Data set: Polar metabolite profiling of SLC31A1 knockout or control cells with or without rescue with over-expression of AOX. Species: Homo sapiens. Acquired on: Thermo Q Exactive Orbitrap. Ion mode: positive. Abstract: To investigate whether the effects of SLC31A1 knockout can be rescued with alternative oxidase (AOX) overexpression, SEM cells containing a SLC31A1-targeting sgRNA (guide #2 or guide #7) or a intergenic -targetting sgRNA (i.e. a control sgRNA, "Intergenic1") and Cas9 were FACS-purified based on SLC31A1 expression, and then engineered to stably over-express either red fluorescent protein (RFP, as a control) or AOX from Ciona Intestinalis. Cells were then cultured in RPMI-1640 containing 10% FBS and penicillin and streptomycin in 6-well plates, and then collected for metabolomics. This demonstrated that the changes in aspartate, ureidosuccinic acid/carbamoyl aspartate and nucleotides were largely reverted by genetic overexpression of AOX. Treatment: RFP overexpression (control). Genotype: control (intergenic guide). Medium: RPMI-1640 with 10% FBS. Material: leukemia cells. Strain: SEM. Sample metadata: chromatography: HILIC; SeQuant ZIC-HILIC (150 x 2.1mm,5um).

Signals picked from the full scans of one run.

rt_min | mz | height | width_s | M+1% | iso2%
9.22 | 305.086 | 1.1e5 | 25 | - | -
9.22 | 333.069 | 1.1e5 | 7 | - | -
9.22 | 308.097 | 1.1e5 | 30 | - | -
9.22 | 389.070 | 9.6e4 | 13 | - | -
9.22 | 358.097 | 9.5e4 | 16 | - | -
9.22 | 274.103 | 9.4e4 | 21 | - | -
9.22 | 451.106 | 8.8e4 | 18 | - | -
9.22 | 480.134 | 8.6e4 | 19 | - | -
9.22 | 429.062 | 7.9e4 | 10 | - | -
9.22 | 290.098 | 7.8e4 | 7 | - | -
9.22 | 158.165 | 7.5e4 | 25 | - | -
9.22 | 387.089 | 7.2e4 | 13 | - | -
9.22 | 110.060 | 5.1e4 | 12 | - | -
9.25 | 361.182 | 2.9e5 | 15 | - | -
9.25 | 302.098 | 8.6e4 | 10 | - | -
9.25 | 323.144 | 8.0e4 | 13 | - | -
9.25 | 466.098 | 6.9e4 | 6 | - | -
9.25 | 171.186 | 6.1e4 | 16 | - | -
9.27 | 101.060 | 1.8e5 | 27 | - | -
9.27 | 88.112 | 1.3e5 | 40 | - | -
9.27 | 196.060 | 7.8e4 | 28 | - | -
9.27 | 128.071 | 6.4e4 | 18 | - | -
9.27 | 464.137 | 4.8e4 | 10 | - | -
9.30 | 537.042 | 2.6e5 | 25 | - | -
9.30 | 100.076 | 8.6e4 | 15 | - | -
9.30 | 144.048 | 5.7e4 | 18 | - | -
9.30 | 208.154 | 5.7e4 | 15 | - | -
9.30 | 393.115 | 4.4e4 | 7 | - | -
9.32 | 412.040 | 1.7e5 | 18 | - | -
9.32 | 507.113 | 1.6e5 | 9 | - | -
9.32 | 494.150 | 1.5e5 | 9 | - | -
9.32 | 227.114 | 1.1e5 | 10 | - | -
9.32 | 130.064 | 8.1e4 | 9 | - | -
9.32 | 346.061 | 7.3e4 | 7 | - | -
9.32 | 412.107 | 5.6e4 | 13 | - | -
9.32 | 384.113 | 5.4e4 | 10 | - | -
9.34 | 110.057 | 3.6e5 | 16 | - | -
9.34 | 130.011 | 2.6e5 | 21 | - | -
9.34 | 85.028 | 2.4e5 | 15 | - | -
9.34 | 602.155 | 1.2e5 | 13 | - | -
9.34 | 554.132 | 1.2e5 | 13 | - | -
9.34 | 371.041 | 1.1e5 | 22 | - | -
9.34 | 556.148 | 9.7e4 | 13 | - | -
9.34 | 528.156 | 9.4e4 | 12 | - | -
9.34 | 510.144 | 9.4e4 | 9 | - | -
9.34 | 175.071 | 6.2e4 | 9 | - | -
9.34 | 358.071 | 6.0e4 | 12 | - | -
9.37 | 172.060 | 2.9e5 | 13 | - | -
9.37 | 130.090 | 2.7e5 | 12 | - | -
9.37 | 317.082 | 2.1e5 | 9 | - | -
9.37 | 227.103 | 1.0e5 | 25 | - | -
9.37 | 470.113 | 1.0e5 | 13 | - | -
9.37 | 189.087 | 9.1e4 | 12 | - | -
9.37 | 365.069 | 8.7e4 | 15 | - | -
9.37 | 177.090 | 8.0e4 | 9 | - | -
9.37 | 583.160 | 7.6e4 | 9 | - | -
9.39 | 475.047 | 2.4e5 | 9 | - | -
9.39 | 238.045 | 2.2e5 | 7 | - | -
9.39 | 295.112 | 2.2e5 | 9 | - | -
9.39 | 90.091 | 1.9e5 | 30 | - | -
9.39 | 332.077 | 1.1e5 | 13 | - | -
9.39 | 530.171 | 1.0e5 | 10 | - | -
9.39 | 192.024 | 9.6e4 | 9 | - | -
9.39 | 245.113 | 9.1e4 | 18 | - | -
9.39 | 75.031 | 8.2e4 | 12 | - | -
9.39 | 538.045 | 7.8e4 | 13 | - | -
9.39 | 155.081 | 7.1e4 | 12 | - | -
9.42 | 148.049 | 1.7e5 | 12 | - | -
9.42 | 436.107 | 1.3e5 | 19 | - | -
9.42 | 89.055 | 1.3e5 | 10 | - | -
9.42 | 130.040 | 1.0e5 | 10 | - | -
9.42 | 107.065 | 9.7e4 | 12 | - | -
9.42 | 166.097 | 7.1e4 | 13 | - | -
9.42 | 75.055 | 6.3e4 | 12 | - | -
9.44 | 148.012 | 3.1e5 | 7 | - | -
9.44 | 86.096 | 1.6e5 | 6 | - | -
9.44 | 146.165 | 1.6e5 | 34 | - | -
9.44 | 531.137 | 1.5e5 | 10 | - | -
9.44 | 198.053 | 1.1e5 | 12 | - | -
9.44 | 85.052 | 1.1e5 | 6 | - | -
9.44 | 574.159 | 1.0e5 | 16 | - | -
9.44 | 368.090 | 9.1e4 | 6 | - | -
9.44 | 329.061 | 6.4e4 | 9 | - | -
9.44 | 542.136 | 5.6e4 | 15 | - | -
9.47 | 516.152 | 2.8e5 | 13 | - | -
9.47 | 538.135 | 1.3e5 | 6 | - | -
9.47 | 401.069 | 9.8e4 | 27 | - | -
9.49 | 389.120 | 3.3e5 | 9 | - | -
9.49 | 399.128 | 2.4e5 | 10 | - | -
9.49 | 263.049 | 2.0e5 | 18 | - | -
9.49 | 395.159 | 1.5e5 | 18 | - | -
9.49 | 353.122 | 9.2e4 | 13 | - | -
9.49 | 403.029 | 8.9e4 | 12 | - | -
9.52 | 71.073 | 3.2e5 | 6 | - | -
9.52 | 113.107 | 3.1e5 | 451 | - | -
9.52 | 550.206 | 2.6e5 | 6 | - | -
9.52 | 159.186 | 1.2e5 | 25 | - | -
9.54 | 80.973 | 2.9e5 | 7 | - | -
9.54 | 463.088 | 2.4e5 | 21 | - | -
9.54 | 144.138 | 1.4e5 | 41 | - | -
9.54 | 420.056 | 1.0e5 | 12 | - | -
9.57 | 871.193 | 2.4e5 | 12 | - | -
9.57 | 166.063 | 2.2e5 | 18 | - | -
9.57 | 76.458 | 1.0e5 | 13 | - | -
9.62 | 264.047 | 2.1e5 | 22 | - | -
9.62 | 321.044 | 2.0e5 | 18 | - | -
9.62 | 321.053 | 1.9e5 | 15 | - | -
9.62 | 306.074 | 1.9e5 | 10 | - | -
9.62 | 157.133 | 1.2e5 | 30 | - | -
9.62 | 70.065 | 8.6e4 | 16 | - | -
9.64 | 80.973 | 2.2e5 | 9 | - | -
9.64 | 76.458 | 1.7e5 | 10 | - | -
9.67 | 184.052 | 3.6e5 | 24 | - | -
9.67 | 184.099 | 2.4e5 | 13 | - | -
9.67 | 140.011 | 1.6e5 | 24 | - | -
9.67 | 184.119 | 1.5e5 | 24 | - | -
9.67 | 230.140 | 8.5e4 | 169 | - | -
9.67 | 132.077 | 7.3e4 | 22 | - | -
9.69 | 253.104 | 1.1e5 | 53 | - | -
9.69 | 301.052 | 9.6e4 | 10 | - | -
9.69 | 160.060 | 8.5e4 | 118 | - | -
9.69 | 264.054 | 8.1e4 | 10 | - | -
9.72 | 294.101 | 1.8e5 | 31 | - | -
9.72 | 336.139 | 1.3e5 | 10 | - | -
9.72 | 298.096 | 1.3e5 | 21 | - | -
9.72 | 252.107 | 1.2e5 | 15 | - | -
9.72 | 378.067 | 1.1e5 | 6 | - | -
9.72 | 416.091 | 6.8e4 | 12 | - | -
9.74 | 220.082 | 2.2e5 | 24 | - | -
9.74 | 214.071 | 1.1e5 | 30 | - | -
9.74 | 356.086 | 1.1e5 | 9 | - | -
9.74 | 251.185 | 9.5e4 | 321 | - | -
9.74 | 190.071 | 9.4e4 | 22 | - | -
9.74 | 310.112 | 9.3e4 | 21 | - | -
9.74 | 184.115 | 7.4e4 | 9 | - | -
9.76 | 128.143 | 1.5e5 | 168 | - | -
9.76 | 331.065 | 1.4e5 | 15 | - | -
9.76 | 425.128 | 1.3e5 | 15 | - | -
9.76 | 327.070 | 9.9e4 | 18 | - | -
9.76 | 556.148 | 9.7e4 | 25 | - | -
9.76 | 128.034 | 9.6e4 | 36 | - | -
9.76 | 215.066 | 7.9e4 | 22 | - | -
9.76 | 350.107 | 7.7e4 | 28 | - | -
9.76 | 150.027 | 6.4e4 | 7 | - | -
9.76 | 166.050 | 6.3e4 | 24 | - | -
9.76 | 364.123 | 6.2e4 | 19 | - | -
9.76 | 321.082 | 5.4e4 | 10 | - | -
9.76 | 127.050 | 4.2e4 | 7 | - | -
9.79 | 932.095 | 2.5e5 | 13 | 47 | -
9.79 | 357.081 | 1.6e5 | 81 | - | -
9.79 | 394.104 | 1.6e5 | 21 | - | -
9.79 | 122.096 | 1.5e5 | 237 | - | -
9.79 | 132.121 | 1.5e5 | 22 | - | -
9.79 | 339.070 | 1.3e5 | 24 | - | -
9.79 | 602.155 | 1.3e5 | 31 | - | -
9.79 | 414.123 | 1.1e5 | 97 | - | -
9.79 | 238.092 | 1.0e5 | 27 | - | -
9.79 | 172.061 | 8.4e4 | 16 | - | -
9.79 | 386.128 | 6.7e4 | 13 | - | -
9.81 | 212.055 | 3.1e5 | 19 | - | -
9.81 | 428.082 | 2.1e5 | 18 | - | -
9.81 | 450.004 | 1.6e5 | 19 | - | -
9.81 | 130.055 | 1.3e5 | 13 | - | -
9.81 | 446.093 | 1.2e5 | 9 | - | -
9.81 | 262.092 | 1.1e5 | 19 | - | -
9.81 | 574.159 | 9.1e4 | 50 | - | -
9.81 | 194.045 | 8.8e4 | 18 | - | -
9.81 | 398.128 | 7.6e4 | 79 | - | -
9.81 | 427.086 | 6.6e4 | 13 | - | -
9.81 | 965.093 | 6.4e4 | 10 | - | -
9.81 | 407.117 | 6.4e4 | 27 | - | -
9.81 | 130.090 | 5.8e4 | 10 | - | -
9.81 | 163.075 | 5.0e4 | 9 | - | -
9.81 | 136.039 | 4.1e4 | 9 | - | -
9.84 | 277.055 | 1.6e5 | 21 | - | -
9.84 | 332.097 | 7.9e4 | 28 | - | -
9.84 | 158.081 | 5.9e4 | 7 | - | -
9.84 | 384.093 | 5.6e4 | 9 | - | -
9.86 | 347.096 | 2.6e5 | 16 | - | -
9.86 | 877.039 | 2.2e5 | 15 | - | -
9.86 | 205.082 | 2.1e5 | 15 | - | -
9.86 | 148.055 | 2.0e5 | 15 | - | -
9.86 | 380.117 | 1.3e5 | 39 | - | -
9.86 | 465.991 | 1.2e5 | 22 | - | -
9.86 | 489.114 | 1.1e5 | 10 | - | -
9.86 | 242.066 | 1.0e5 | 25 | - | -
9.86 | 148.013 | 7.7e4 | 19 | - | -
9.86 | 498.145 | 7.7e4 | 10 | - | -
9.86 | 494.150 | 6.2e4 | 10 | - | -
9.86 | 178.071 | 6.1e4 | 15 | - | -
9.86 | 512.160 | 6.0e4 | 18 | - | -
9.86 | 95.006 | 5.4e4 | 6 | - | -
9.86 | 447.111 | 5.3e4 | 13 | - | -
9.89 | 320.108 | 2.9e5 | 13 | - | -
9.89 | 174.040 | 2.9e5 | 21 | - | -
9.89 | 308.097 | 2.1e5 | 22 | - | -
9.89 | 660.041 | 2.0e5 | 13 | 65 | -
9.89 | 368.117 | 1.9e5 | 40 | - | -
9.89 | 97.028 | 1.8e5 | 13 | - | -
9.89 | 752.064 | 1.7e5 | 9 | - | -
9.89 | 506.013 | 1.6e5 | 28 | - | -
9.89 | 235.056 | 1.6e5 | 19 | - | -
9.89 | 422.035 | 1.3e5 | 13 | - | -
9.89 | 212.043 | 1.2e5 | 9 | - | -
9.89 | 410.128 | 1.2e5 | 51 | - | -
9.89 | 184.096 | 1.1e5 | 15 | - | -
9.89 | 72.044 | 9.9e4 | 21 | - | -
9.89 | 277.150 | 8.5e4 | 12 | - | -
9.89 | 791.148 | 7.1e4 | 15 | - | -
9.89 | 107.008 | 6.4e4 | 10 | - | -
9.89 | 320.098 | 5.6e4 | 12 | - | -
9.89 | 186.197 | 5.1e4 | 48 | - | -
9.91 | 392.117 | 1.8e5 | 31 | - | -
9.91 | 405.008 | 1.6e5 | 15 | - | -
9.91 | 509.042 | 1.5e5 | 18 | - | -
9.91 | 306.082 | 1.2e5 | 33 | - | -
9.91 | 279.159 | 1.2e5 | 60 | - | -
9.91 | 352.122 | 1.1e5 | 15 | - | -
9.91 | 167.068 | 1.1e5 | 10 | - | -
9.91 | 247.166 | 1.0e5 | 161 | - | -
9.91 | 451.119 | 9.9e4 | 18 | - | -
9.91 | 233.027 | 8.8e4 | 15 | - | -
9.91 | 126.055 | 8.5e4 | 24 | - | -
9.91 | 97.027 | 7.4e4 | 16 | - | -
9.91 | 156.029 | 7.1e4 | 28 | - | -
9.91 | 167.078 | 5.4e4 | 16 | - | -
9.91 | 172.116 | 3.9e4 | 56 | - | -
9.94 | 260.076 | 3.6e5 | 33 | - | -
9.94 | 472.129 | 3.4e5 | 114 | - | -
9.94 | 184.137 | 2.4e5 | 21 | - | -
9.94 | 164.103 | 1.4e5 | 16 | - | -
9.94 | 303.082 | 1.3e5 | 27 | - | -
9.94 | 296.063 | 9.0e4 | 16 | - | -
9.94 | 279.090 | 7.3e4 | 36 | - | -
9.94 | 265.103 | 7.0e4 | 76 | - | -
9.94 | 174.076 | 6.4e4 | 108 | - | -
9.94 | 338.118 | 6.4e4 | 16 | - | -
9.94 | 329.060 | 6.2e4 | 16 | - | -
9.94 | 302.108 | 4.5e4 | 16 | - | -
9.96 | 112.039 | 2.6e5 | 27 | - | -
9.96 | 630.066 | 2.1e5 | 19 | - | -
9.96 | 247.093 | 1.2e5 | 21 | - | -
9.96 | 490.140 | 1.1e5 | 16 | - | -
9.96 | 319.076 | 1.1e5 | 12 | - | -
9.96 | 422.128 | 9.9e4 | 33 | - | -
9.96 | 260.053 | 8.8e4 | 10 | - | -
9.96 | 132.102 | 7.9e4 | 10 | - | -
9.96 | 239.066 | 7.8e4 | 21 | - | -
9.96 | 280.136 | 7.6e4 | 181 | - | -
9.96 | 154.044 | 7.5e4 | 477 | - | -
9.96 | 616.152 | 6.5e4 | 9 | - | -
9.96 | 292.102 | 5.9e4 | 21 | - | -
9.96 | 514.121 | 4.4e4 | 26 | - | -
9.99 | 215.055 | 2.8e5 | 15 | - | -
9.99 | 276.118 | 1.1e5 | 19 | - | -
9.99 | 349.075 | 8.3e4 | 143 | - | -
9.99 | 255.064 | 8.0e4 | 15 | - | -
9.99 | 165.114 | 6.5e4 | 243 | - | -
9.99 | 362.107 | 6.0e4 | 39 | - | -
9.99 | 410.072 | 5.7e4 | 18 | - | -
9.99 | 160.133 | 5.4e4 | 41 | - | -
9.99 | 127.039 | 4.5e4 | 12 | - | -
9.99 | 544.152 | 4.0e4 | 35 | - | -
9.99 | 73.065 | 3.8e4 | 9 | - | -
10.01 | 325.075 | 2.7e5 | 24 | 13 | -
10.01 | 402.086 | 2.1e5 | 9 | - | -
10.01 | 757.081 | 2.0e5 | 13 | 19 | -
10.01 | 154.050 | 4.9e4 | 51 | - | -
10.01 | 127.050 | 4.5e4 | 11 | - | -
10.01 | 323.108 | 4.4e4 | 34 | - | -
10.04 | 296.097 | 3.6e5 | 36 | - | -
10.04 | 322.076 | 3.2e5 | 25 | - | -
10.04 | 232.081 | 2.8e5 | 34 | - | -
10.04 | 257.077 | 2.2e5 | 18 | - | -
10.04 | 251.087 | 2.2e5 | 13 | - | -
10.04 | 615.150 | 1.7e5 | 12 | - | -
10.04 | 276.071 | 1.6e5 | 71 | - | -
10.04 | 658.024 | 1.4e5 | 15 | - | -
10.04 | 384.076 | 1.2e5 | 16 | - | -
10.04 | 172.153 | 1.1e5 | 485 | - | -
10.04 | 366.064 | 1.0e5 | 9 | - | -
10.04 | 178.123 | 1.0e5 | 83 | - | -
10.04 | 278.123 | 8.5e4 | 12 | - | -
10.04 | 197.045 | 7.7e4 | 18 | - | -
10.04 | 388.144 | 7.6e4 | 30 | - | -
10.04 | 421.334 | 7.1e4 | 27 | - | -
10.04 | 295.113 | 6.6e4 | 18 | - | -
10.04 | 325.095 | 6.2e4 | 25 | - | -
10.04 | 444.078 | 5.7e4 | 11 | - | -
10.04 | 216.050 | 5.2e4 | 58 | - | -
10.04 | 329.086 | 4.8e4 | 14 | - | -
10.06 | 129.018 | 2.6e5 | 27 | - | -
10.06 | 266.087 | 2.0e5 | 59 | - | -
10.06 | 245.065 | 1.3e5 | 77 | - | -
10.06 | 351.091 | 1.1e5 | 28 | - | -
10.06 | 396.112 | 1.0e5 | 65 | - | -
10.06 | 290.087 | 6.0e4 | 74 | - | -
10.06 | 307.076 | 5.7e4 | 44 | - | -
10.06 | 146.045 | 4.3e4 | 47 | - | -
10.09 | 226.056 | 1.7e5 | 14 | - | -
10.09 | 381.042 | 1.2e5 | 21 | - | -
10.09 | 414.076 | 1.2e5 | 18 | - | -
10.09 | 481.099 | 1.0e5 | 24 | - | -
10.09 | 412.107 | 7.5e4 | 21 | - | -
10.09 | 188.055 | 4.4e4 | 18 | - | -
10.09 | 630.146 | 4.0e4 | 10 | - | -
10.11 | 291.082 | 2.4e5 | 12 | - | -
10.11 | 444.134 | 2.3e5 | 68 | 22 | -
10.11 | 206.066 | 1.2e5 | 20 | - | -
10.11 | 244.045 | 9.7e4 | 12 | - | -
10.11 | 595.113 | 9.0e4 | 18 | - | -
10.11 | 241.031 | 9.0e4 | 14 | - | -
10.11 | 371.059 | 7.2e4 | 21 | - | -
10.11 | 405.100 | 6.3e4 | 50 | - | -
10.11 | 421.096 | 5.9e4 | 53 | - | -
10.11 | 159.029 | 5.6e4 | 44 | - | -
10.11 | 313.052 | 4.5e4 | 12 | - | -
10.11 | 172.061 | 3.7e4 | 12 | - | -
10.14 | 337.087 | 3.3e5 | 17 | 15 | -
10.14 | 249.045 | 3.2e5 | 14 | - | -
10.14 | 358.097 | 2.5e5 | 21 | - | -
10.14 | 248.076 | 2.3e5 | 15 | - | -
10.14 | 439.019 | 1.1e5 | 14 | - | -
10.14 | 164.055 | 1.1e5 | 17 | - | -
10.14 | 155.045 | 9.1e4 | 65 | - | -
10.14 | 235.092 | 8.2e4 | 20 | - | -
10.14 | 442.099 | 6.1e4 | 33 | - | -
10.14 | 425.092 | 5.8e4 | 62 | - | -
10.14 | 187.071 | 5.7e4 | 11 | - | -
10.14 | 234.061 | 5.2e4 | 46 | - | -
10.14 | 297.060 | 5.2e4 | 62 | - | -
10.14 | 273.072 | 4.4e4 | 8 | - | -
10.14 | 329.047 | 3.7e4 | 17 | - | -
10.14 | 478.086 | 3.6e4 | 12 | - | -
10.14 | 155.034 | 3.4e4 | 8 | - | -
10.16 | 246.061 | 1.5e5 | 27 | - | -
10.16 | 353.107 | 1.1e5 | 35 | - | -
10.16 | 236.076 | 9.1e4 | 57 | - | -
10.16 | 171.186 | 6.1e4 | 105 | - | -
10.16 | 315.070 | 5.7e4 | 64 | - | -
10.16 | 252.993 | 4.7e4 | 14 | - | -
10.16 | 461.015 | 4.6e4 | 11 | - | -
10.16 | 447.110 | 4.2e4 | 8 | - | -
10.16 | 241.155 | 3.1e4 | 21 | - | -
10.19 | 363.052 | 2.4e5 | 20 | - | -
10.19 | 264.071 | 2.0e5 | 41 | - | -
10.19 | 88.112 | 1.3e5 | 111 | - | -
10.19 | 447.074 | 1.0e5 | 85 | - | -
10.19 | 277.139 | 8.1e4 | 11 | - | -
10.19 | 142.050 | 3.6e4 | 35 | - | -
10.21 | 204.050 | 1.8e5 | 14 | - | -
10.21 | 209.003 | 9.1e4 | 27 | - | -
10.21 | 349.053 | 5.8e4 | 12 | - | -
10.21 | 137.046 | 5.0e4 | 9 | - | -
10.24 | 449.089 | 1.2e5 | 52 | - | -
10.24 | 418.097 | 7.7e4 | 29 | - | -
10.24 | 262.103 | 7.3e4 | 26 | - | -
10.24 | 163.075 | 4.6e4 | 30 | - | -
10.24 | 200.165 | 3.0e4 | 9 | - | -
10.26 | 433.094 | 2.1e5 | 44 | - | -
10.26 | 221.077 | 2.0e5 | 11 | - | -
10.26 | 401.070 | 1.5e5 | 52 | - | -
10.26 | 335.097 | 1.1e5 | 42 | - | -
10.26 | 368.081 | 6.7e4 | 61 | - | -
10.26 | 284.098 | 6.4e4 | 65 | - | -
10.26 | 416.139 | 4.2e4 | 38 | - | -
10.26 | 234.077 | 3.3e4 | 8 | - | -
10.29 | 314.108 | 2.8e5 | 43 | - | -
10.29 | 182.078 | 4.6e4 | 26 | - | -
10.29 | 346.056 | 3.1e4 | 6 | - | -
10.31 | 482.113 | 7.4e4 | 17 | - | -
10.31 | 430.118 | 6.1e4 | 101 | - | -
10.31 | 488.003 | 6.1e4 | 41 | - | -
10.31 | 454.154 | 3.9e4 | 15 | - | -
10.31 | 150.998 | 3.6e4 | 11 | - | -
10.34 | 390.102 | 1.0e5 | 52 | - | -
10.34 | 529.082 | 7.4e4 | 23 | - | -
10.34 | 340.122 | 4.1e4 | 20 | - | -
10.34 | 402.123 | 4.0e4 | 11 | - | -
10.36 | 248.087 | 6.9e4 | 15 | - | -
10.36 | 346.039 | 6.9e4 | 9 | - | -
10.36 | 112.050 | 6.4e4 | 23 | - | -
10.36 | 152.071 | 3.4e4 | 20 | - | -
10.36 | 159.113 | 2.6e4 | 12 | - | -
10.36 | 72.044 | 2.5e4 | 12 | - | -
10.39 | 484.129 | 1.3e5 | 27 | - | -
10.39 | 868.132 | 6.8e4 | 12 | - | -
10.39 | 327.070 | 5.7e4 | 58 | - | -
10.39 | 485.053 | 4.8e4 | 12 | - | -
10.39 | 141.066 | 4.7e4 | 20 | - | -
10.39 | 329.060 | 4.2e4 | 18 | - | -
10.39 | 243.026 | 3.9e4 | 12 | - | -
10.39 | 153.066 | 3.8e4 | 21 | - | -
10.39 | 130.086 | 2.9e4 | 14 | - | -
10.39 | 203.007 | 2.6e4 | 6 | - | -
10.42 | 347.071 | 2.4e5 | 24 | - | -
10.42 | 463.071 | 1.7e5 | 17 | - | -
10.42 | 440.102 | 8.5e4 | 29 | - | -
10.42 | 357.055 | 4.5e4 | 9 | - | -
10.42 | 444.379 | 4.1e4 | 20 | - | -
